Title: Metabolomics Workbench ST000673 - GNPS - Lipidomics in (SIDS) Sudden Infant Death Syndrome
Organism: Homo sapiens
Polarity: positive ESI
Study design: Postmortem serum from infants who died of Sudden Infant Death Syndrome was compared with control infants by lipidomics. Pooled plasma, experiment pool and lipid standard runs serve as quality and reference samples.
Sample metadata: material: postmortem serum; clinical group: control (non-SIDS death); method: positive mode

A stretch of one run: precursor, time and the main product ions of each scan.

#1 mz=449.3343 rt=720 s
m/e = 59.063 432.312 88.114 366.205 102.127 368.340 414.298 414.323 59.087
relative abundance = 999 74 64 54 50 34 30 30 23

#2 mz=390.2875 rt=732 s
m/e = 355.284 88.113 373.317 373.300 348.985 346.019 349.053 355.065 373.219 355.220 373.189 355.247 263.236 245.225 276.890 102.128 330.163 327.261 307.220 294.918 372.302 329.961 201.148 355.174 281.246 330.247 143.152 313.185
relative abundance = 999 729 352 221 170 170 162 144 131 128 123 120 117 113 102 101 100 100 93 87 86 85 75 72 64 62 61 60

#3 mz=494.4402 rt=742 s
m/e = 102.129 88.113 103.131 477.304 407.230 393.247 459.319 104.135 477.178 365.177 420.237 407.265 476.278 401.053 421.251 477.448 310.166 371.019 309.114 84.086 214.136 417.225 60.085 356.940 477.467 459.176 450.184 434.905
relative abundance = 999 573 450 142 117 101 90 86 77 71 65 64 54 53 51 50 50 44 43 42 41 36 35 33 31 30 30 29

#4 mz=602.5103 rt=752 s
m/e = 88.113 417.262 416.258 133.086 415.249 585.437 525.221
relative abundance = 999 115 76 42 40 40 26

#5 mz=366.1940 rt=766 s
m/e = 279.093 88.113 366.199 201.046 331.250 223.107 282.181 349.273
relative abundance = 999 612 376 108 56 39 22 22

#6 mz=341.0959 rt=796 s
m/e = 341.093 88.114 152.062 229.041 228.093 102.130 215.026 280.907 165.070 167.085 154.968 102.093 247.048 265.064 240.134 198.112 296.934 254.159 91.057 324.193 166.077 254.185 243.109 211.099 324.158 324.251 306.252 84.080
relative abundance = 999 59 56 50 30 30 29 27 27 25 18 18 17 17 16 16 14 13 13 12 12 11 11 10 10 10 10 9

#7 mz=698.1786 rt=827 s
m/e = 638.157 698.178 594.167 521.138 656.167 498.152
relative abundance = 999 556 195 130 74 20

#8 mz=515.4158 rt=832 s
m/e = 515.415 455.224 329.214 143.016 88.114 437.211 414.267 101.108 161.028 115.021 413.265 55.021 89.010 89.117 102.126 100.112 125.109 116.143 498.327 328.210 102.135
relative abundance = 999 261 241 192 92 86 45 33 30 28 25 24 22 17 14 12 12 10 8 6 6

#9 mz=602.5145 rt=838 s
m/e = 602.512 88.113 417.258 416.260 525.224 88.075 133.087 415.250
relative abundance = 999 518 80 68 22 14 12 11

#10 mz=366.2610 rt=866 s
m/e = 279.093 88.113 366.262 201.047 331.255 223.106 349.278 324.189 282.180
relative abundance = 999 709 258 107 56 45 42 27 22

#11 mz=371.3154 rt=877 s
m/e = 371.312 88.114 354.374 59.063 129.054 102.129 354.256 354.343 284.163 354.170 147.064 111.044 354.301 116.144 259.189 268.263 89.116 284.200 354.212 102.093 101.060 241.183 123.120 353.232 84.084 123.080 206.997 270.140
relative abundance = 999 332 262 246 232 122 116 116 104 95 72 69 65 64 58 47 44 43 41 40 40 34 28 27 25 24 21 18

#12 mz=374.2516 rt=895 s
m/e = 88.114 102.128 356.945 264.234 297.085 357.197 357.261 357.219 357.120 296.914 163.074 255.041 357.304 357.188 339.176 333.114 295.177 273.175 339.253 291.959 291.116 313.936 272.946 104.991 333.171 244.894 232.109 231.067
relative abundance = 999 230 131 127 127 126 113 109 104 103 103 88 87 78 76 76 71 69 68 67 67 65 65 61 59 58 56 56
